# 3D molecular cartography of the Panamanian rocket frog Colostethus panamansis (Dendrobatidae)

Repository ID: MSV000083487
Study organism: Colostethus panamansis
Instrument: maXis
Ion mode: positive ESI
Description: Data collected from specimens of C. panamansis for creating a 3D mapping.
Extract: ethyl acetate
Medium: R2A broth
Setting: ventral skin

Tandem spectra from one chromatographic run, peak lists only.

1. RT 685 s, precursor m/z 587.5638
strong (>30%): 319.219 558.012 559.022 586.050
medium (5-30%): 101.059 106.078 121.107 124.051 147.024 193.117 245.144 263.138 267.946 272.044 293.112 305.251 333.214 343.140 359.245 433.013 475.994 513.151

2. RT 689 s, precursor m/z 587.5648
strong (>30%): 101.045 127.085 154.872 167.144 173.086 210.123 247.935 256.983 274.065 305.256 311.127 318.260 321.247 324.214 342.189 411.001 468.176 481.198 558.002 585.418 585.541 586.039

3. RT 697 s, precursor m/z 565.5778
strong (>30%): 282.279 310.310
medium (5-30%): 281.291 283.283 299.306 309.325 311.312 312.317 327.335 565.572
weak (<5%): 137.056 166.011 180.076 261.159 280.262 284.295 300.306 308.030 321.231 328.343 477.210 563.335

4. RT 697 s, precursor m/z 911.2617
strong (>30%): 554.008
medium (5-30%): 103.077 147.100 555.013 686.085 687.103
weak (<5%): 167.061 225.063 250.135 269.139 287.092 287.202 296.197 327.078 355.060 430.083 555.991 556.023 593.107 642.061 694.089 909.404

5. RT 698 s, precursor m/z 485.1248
strong (>30%): 225.068 226.044 227.042 287.006 299.060 301.063 302.065 450.347
medium (5-30%): 153.105 171.143 209.037 223.063 224.064 247.025 255.253 283.044 300.067 303.066 325.180 358.065 440.221 469.279

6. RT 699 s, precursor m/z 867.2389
strong (>30%): 554.009
medium (5-30%): 103.079 268.990 555.005 556.010
weak (<5%): 99.044 103.136 104.081 133.088 147.098 229.983 256.139 270.004 286.163 345.059 359.082 423.133 423.315 446.782 471.184 643.525 686.103

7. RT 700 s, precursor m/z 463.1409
strong (>30%): 223.064 225.043 227.021 299.061 300.059
medium (5-30%): 107.052 149.048 167.057 209.010 211.026 212.033 224.060 226.040 229.009 266.996 281.051 282.048 285.011 295.224 301.061 311.018 418.187

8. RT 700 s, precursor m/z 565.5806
strong (>30%): 282.280 310.312
medium (5-30%): 280.262 281.298 283.284 299.305 308.294 309.331 311.316 327.337
weak (<5%): 123.044 173.082 181.131 207.115 251.124 281.135 284.288 300.309 328.349 329.340 426.026 563.375

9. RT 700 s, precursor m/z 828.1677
strong (>30%): 145.000 155.059 156.069 170.081 184.145 200.103 202.091 232.084 234.172 241.128 258.119 330.194 401.244 461.974 501.170 532.544 554.008 555.009 824.544 825.330 825.529 826.341

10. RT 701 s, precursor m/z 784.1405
strong (>30%): 111.041 141.050 155.068 156.075 169.082 171.064 185.080 229.106 246.105 286.162 554.012 555.013 781.500
medium (5-30%): 95.088 103.079 135.003 196.867 229.061 251.123 314.938 493.231 781.343

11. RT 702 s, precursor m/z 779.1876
strong (>30%): 554.009 777.535
medium (5-30%): 103.077 120.008 271.244 299.057 355.072 360.035 383.182 554.264 555.008 556.017 686.085 777.467
weak (<5%): 155.095 163.157 177.144 220.023 224.068 415.144 494.094 775.553

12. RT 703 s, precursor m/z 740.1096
strong (>30%): 170.092 185.080 242.135
medium (5-30%): 111.039 123.039 125.059 141.057 144.040 155.069 195.126 202.079 209.080 212.145 229.064 232.097 234.989 243.135 378.060 409.195 692.526 737.490 738.312

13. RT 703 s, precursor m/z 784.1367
strong (>30%): 141.058 188.063 189.038 191.066 213.121 237.122 246.115 307.007 313.119 372.161 387.184 387.406 401.241 439.280 491.226 554.029 585.072 722.281 726.522 781.190 782.191 782.453

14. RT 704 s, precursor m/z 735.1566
strong (>30%): 554.007
medium (5-30%): 181.047 189.076 202.964 210.044 211.056 235.043 242.140 246.991 247.092 274.051 303.073 307.053 312.130 347.080 358.004 389.149 528.761 555.004 618.314 686.088 715.523

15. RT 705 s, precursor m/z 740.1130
strong (>30%): 135.033 242.133 321.241 737.490
medium (5-30%): 103.074 132.032 141.052 142.949 153.095 157.120 164.930 170.098 176.075 227.998 239.166 305.242 325.134 351.048 424.211 439.300 523.224 621.281

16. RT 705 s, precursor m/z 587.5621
strong (>30%): 305.246 558.021 585.533
medium (5-30%): 149.086 160.092 186.038 201.158 259.169 260.053 274.126 295.174 297.121 321.083 321.239 369.188 381.210 392.090 407.198 426.054 476.063 543.316 584.267

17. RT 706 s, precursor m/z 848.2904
strong (>30%): 299.064 355.069 356.073 359.035
medium (5-30%): 115.075 167.060 223.068 224.063 225.047 225.072 266.988 281.057 285.010 297.082 300.062 357.067 360.034 371.103 373.075 374.077 429.077 430.089

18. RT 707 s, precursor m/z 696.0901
strong (>30%): 141.051 198.111 329.204 693.476 694.481
medium (5-30%): 153.078 209.002 221.228 231.023 231.100 251.146 253.103 281.150 333.221 343.233 359.022 377.247 413.274 417.162 419.089 511.170 693.347

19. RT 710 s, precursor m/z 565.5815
strong (>30%): 282.279 310.311
medium (5-30%): 280.261 281.291 283.283 284.292 299.306 308.297 309.326 311.314 313.939 327.328 562.398 565.584
weak (<5%): 268.980 285.039 307.307 312.324 330.344 547.548 563.364 563.541

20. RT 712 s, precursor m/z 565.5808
strong (>30%): 282.279 310.310 311.315
medium (5-30%): 267.270 280.264 281.293 283.285 284.295 299.299 308.289 309.335 312.318 327.335 328.345 562.409 563.364
weak (<5%): 131.040 201.043 211.999 297.290 437.334 507.241

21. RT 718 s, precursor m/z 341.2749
strong (>30%): 108.996 121.107 134.029 137.130 138.058 151.150 167.062 195.182 203.014 204.024 211.108 216.032 233.118 251.100 251.138 275.278 296.157 298.164 311.202 321.242 339.184 339.271

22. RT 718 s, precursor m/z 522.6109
strong (>30%): 113.101 133.089 147.117 158.078 193.082 215.186 223.061 241.221 243.124 253.083 270.318 271.322 298.348 299.352 351.315 375.234 389.191 422.357 444.175 507.267 519.309 520.319

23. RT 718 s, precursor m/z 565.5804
strong (>30%): 282.279 310.311
medium (5-30%): 99.038 173.081 176.066 280.264 281.297 283.280 299.307 301.166 308.293 309.327 311.313 312.316 312.335 325.322 327.332 477.214
weak (<5%): 255.030 284.290 301.206 398.168

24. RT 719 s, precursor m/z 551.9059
strong (>30%): 223.064 299.062 355.069 371.097
medium (5-30%): 117.088 175.134 225.037 233.174 273.163 282.281 283.286 285.012 286.010 297.097 299.305 303.016 356.075 357.061 359.034 549.188 549.358 550.196

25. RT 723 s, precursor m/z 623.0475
strong (>30%): 477.991 540.006 558.014
medium (5-30%): 267.941 269.939 287.951 289.946 331.959 351.963 373.970 393.971 395.967 413.976 415.973 455.989 457.977 475.994 541.014 619.439 620.438
weak (<5%): 290.925 349.965

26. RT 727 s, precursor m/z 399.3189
strong (>30%): 291.168 336.233
medium (5-30%): 101.072 142.036 163.153 169.073 179.080 183.065 193.141 194.188 201.030 206.121 213.129 222.118 225.161 234.103 238.058 249.199 251.088 337.240 343.239 363.266

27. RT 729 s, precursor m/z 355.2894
strong (>30%): 101.060 109.066 111.039 124.084 130.153 142.089 185.047 190.121 193.100 220.994 233.162 235.098 242.130 252.128 253.086 274.022 277.147 277.178 281.250 295.168 312.185 319.312

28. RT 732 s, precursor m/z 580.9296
strong (>30%): 97.097 115.078 117.089 131.072 175.140 211.063 233.176 267.121 275.217 282.279 303.073 310.138 315.206 333.235 353.091 372.043 417.255 436.178 511.262 578.422 579.261 579.334

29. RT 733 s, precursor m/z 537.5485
strong (>30%): 282.279
medium (5-30%): 281.294 283.282 299.306 300.312
weak (<5%): 209.071 213.064 229.054 254.243 310.304 461.264 535.284 535.344

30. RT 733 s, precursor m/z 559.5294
strong (>30%): 115.068 147.114 195.999 211.098 247.204 248.986 261.164 268.159 289.119 293.133 298.092 298.138 303.078 308.286 339.352 341.153 361.060 517.271 518.304 523.331 557.388 557.452

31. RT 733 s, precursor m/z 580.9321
strong (>30%): 109.100 117.093 169.196 175.127 291.214 299.125 299.306 302.180 303.081 317.199 325.324 373.049 377.238 389.246 417.134 447.293 505.309 577.417 578.678 579.288 579.362 579.412

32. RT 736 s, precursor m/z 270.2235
strong (>30%): 140.107 207.148 225.160
medium (5-30%): 108.079 126.090 127.075 127.096 141.104 145.066 159.119 167.119 168.104 169.082 169.100 170.087 179.118 189.110 224.133 226.140 230.137
weak (<5%): 99.047 128.110

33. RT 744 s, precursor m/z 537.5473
strong (>30%): 282.279
medium (5-30%): 281.294 283.282 299.307
weak (<5%): 284.284 300.304

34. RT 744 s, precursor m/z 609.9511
strong (>30%): 117.091 157.119 175.132 186.028 186.125 193.085 223.059 233.178 239.089 299.069 313.191 342.007 345.246 355.073 357.067 371.096 373.083 377.094 487.335 503.157 608.261
medium (5-30%): 572.175

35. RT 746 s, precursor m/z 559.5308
strong (>30%): 127.029 129.104 139.078 171.076 214.091 215.096 225.060 277.161 286.937 300.056 302.215 304.950 315.181 337.132 349.198 355.243 363.166 398.065 513.250 518.274 557.349 557.420

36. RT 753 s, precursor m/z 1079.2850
strong (>30%): 299.061 355.069 356.070 357.068 358.068 359.027 361.025 371.101 372.103 373.098 429.091 430.092 431.088 432.091 1077.255
medium (5-30%): 223.065 300.064 301.059 360.029 374.095 446.120 447.115

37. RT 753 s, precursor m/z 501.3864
strong (>30%): 125.091 143.071 153.128 178.098 201.078 201.134 209.078 211.028 213.168 231.132 245.030 250.984 283.128 322.932 381.283 397.128 434.345 445.396 454.246 461.275 461.403 499.366

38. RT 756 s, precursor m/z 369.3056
strong (>30%): 109.102 112.045 149.093 151.069 179.061 193.047 194.081 197.074 198.013 210.162 235.067 237.112 249.080 255.249 280.168 324.223 327.213 353.265 367.186 367.270 367.345

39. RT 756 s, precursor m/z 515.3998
strong (>30%): 123.042 125.132 151.147 153.100 185.091 186.135 193.020 211.082 216.919 220.133 227.122 241.881 257.171 279.238 306.064 313.075 336.231 378.332 404.112 469.368 512.515 513.398

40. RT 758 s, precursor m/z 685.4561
strong (>30%): 123.083 144.109 167.066 193.981 195.104 223.075 225.042 323.148 327.038 345.167 359.026 369.187 372.004 395.226 415.034 495.437 590.277 591.306 615.263 668.587 682.275 683.314

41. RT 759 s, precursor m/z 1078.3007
strong (>30%): 299.063 355.071 356.072 357.068 359.030 371.102 372.101 373.100 431.090
medium (5-30%): 223.064 239.094 300.066 301.061 358.064 360.028 361.026 374.095 429.088 430.087 445.124 446.118 447.118

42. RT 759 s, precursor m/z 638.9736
strong (>30%): 175.133 197.116 207.098 233.182 309.326 378.331 389.256 485.056 487.311 637.169 637.370
medium (5-30%): 101.072 110.036 211.094 229.088 255.155 275.132 303.124 315.187 331.204 390.256 637.458

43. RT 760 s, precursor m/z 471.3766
strong (>30%): 95.084 122.074 133.085 167.034 175.005 177.094 184.981 195.096 225.156 251.127 264.176 267.033 280.220 305.039 310.207 311.148 335.139 335.225 345.229 429.214 469.256 469.341

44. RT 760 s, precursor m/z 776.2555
strong (>30%): 223.065 299.061 355.070 356.070 359.031
medium (5-30%): 149.043 167.055 225.043 266.995 281.051 285.010 300.061 301.061 341.016 357.070 360.029 371.103 372.107 373.080 373.107 429.086 430.094

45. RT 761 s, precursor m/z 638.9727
strong (>30%): 117.094 123.042 133.088 135.100 175.133 233.171 244.160 255.157 291.223 328.131 337.214 389.276 487.336 583.264 637.288
medium (5-30%): 139.074 154.127 173.072 304.081 307.207 325.151 563.375

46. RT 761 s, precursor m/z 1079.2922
strong (>30%): 299.063 301.062 355.070 356.070 357.068 358.070 361.027 371.100 372.103 373.097 430.084 431.084 1077.256
medium (5-30%): 359.031 359.061 360.029 374.091 429.090 432.092 445.119 446.126 447.117

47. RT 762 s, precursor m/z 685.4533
strong (>30%): 103.983 123.048 124.096 167.054 177.113 204.024 225.035 225.098 232.983 333.048 365.188 377.183 397.108 495.277 552.325 608.409 609.397 626.506 655.428 682.288 683.555 683.635

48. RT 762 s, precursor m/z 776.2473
strong (>30%): 223.064 299.063 355.072 356.067 359.028
medium (5-30%): 167.058 225.044 281.047 285.010 300.057 301.056 341.017 357.074 360.037 361.024 371.100 372.101 373.096 415.037 429.089 430.090 447.103

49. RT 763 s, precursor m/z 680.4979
strong (>30%): 439.206 495.267 496.272 551.326 552.328 607.388 608.391 663.452
medium (5-30%): 383.135 553.340 609.401 664.455 665.462 677.439 678.420
weak (<5%): 125.061 291.134 300.732 349.166 363.173 384.150 625.357

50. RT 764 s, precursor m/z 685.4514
strong (>30%): 126.071 215.167 226.052 355.071 359.024 373.190 440.201 441.213 496.277 552.334 553.344 554.328 609.405 665.467 682.297
medium (5-30%): 161.081 303.015 397.094 460.243 497.272 641.058 683.480

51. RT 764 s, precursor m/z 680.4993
strong (>30%): 495.268 496.270 551.330 552.328 607.391 608.390 663.451
medium (5-30%): 439.206 440.198 497.279 553.321 609.389 664.450
weak (<5%): 133.085 137.055 213.076 251.124 323.151 383.136 591.272 610.398 678.401

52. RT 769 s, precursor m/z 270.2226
strong (>30%): 225.159 226.144
medium (5-30%): 100.072 112.075 126.088 140.104 167.116 168.106 169.090 207.147 208.136 212.132 224.124 270.222
weak (<5%): 117.068 151.114 159.102 180.155 184.089 223.069 227.261 230.027

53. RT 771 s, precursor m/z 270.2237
strong (>30%): 168.102 207.146 225.161 226.141
medium (5-30%): 97.065 98.058 102.094 120.056 122.093 123.109 126.090 140.112 149.072 167.077 167.112 169.084 189.114 212.143 224.130 226.164 230.149 253.146

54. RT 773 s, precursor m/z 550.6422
strong (>30%): 111.081 140.078 143.069 164.041 197.124 221.074 223.063 229.054 252.099 271.160 281.053 281.946 299.073 304.083 321.155 337.136 379.161 395.200 423.120 434.210 488.436 548.480

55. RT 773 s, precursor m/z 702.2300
strong (>30%): 223.065 299.062 355.069 356.071 359.028
medium (5-30%): 167.055 225.043 281.051 285.009 286.009 297.084 300.065 301.060 303.021 341.021 357.070 360.024 361.027 371.099 373.082 429.089 430.088

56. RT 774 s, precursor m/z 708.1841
strong (>30%): 299.071 355.071 356.070 357.072 358.069 361.024 372.100 373.102 375.088 431.086 448.125
medium (5-30%): 223.065 227.045 300.063 301.059 359.054 360.030 371.103 374.104 429.092 432.090 447.119

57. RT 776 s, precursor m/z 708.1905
strong (>30%): 223.062 287.012 299.060 301.061 355.065 356.075 357.071 358.066
medium (5-30%): 167.055 224.064 225.061 285.010 300.063 302.055 359.030 359.067 360.028 361.028 362.026 431.088 432.090 551.325

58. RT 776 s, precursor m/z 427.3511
strong (>30%): 121.104 123.040 137.092 163.075 165.095 170.156 175.033 177.116 193.160 197.112 226.152 231.213 232.108 275.116 287.091 301.103 311.294 313.063 353.251 368.217 393.184 425.303

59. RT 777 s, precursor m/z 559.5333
strong (>30%): 140.955 194.115 204.107 212.098 216.079 235.107 236.103 250.995 255.099 257.104 275.148 294.090 297.148 305.136 311.103 311.139 404.096 412.470 415.198 433.369 468.275 515.302

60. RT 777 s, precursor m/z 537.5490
strong (>30%): 282.277
medium (5-30%): 281.293 283.029 283.286 299.305
weak (<5%): 137.130 138.906 169.049 195.123 209.113 254.248 284.300 300.304 312.052 318.162 329.997 373.226 407.266 441.299 461.275 463.270 477.017
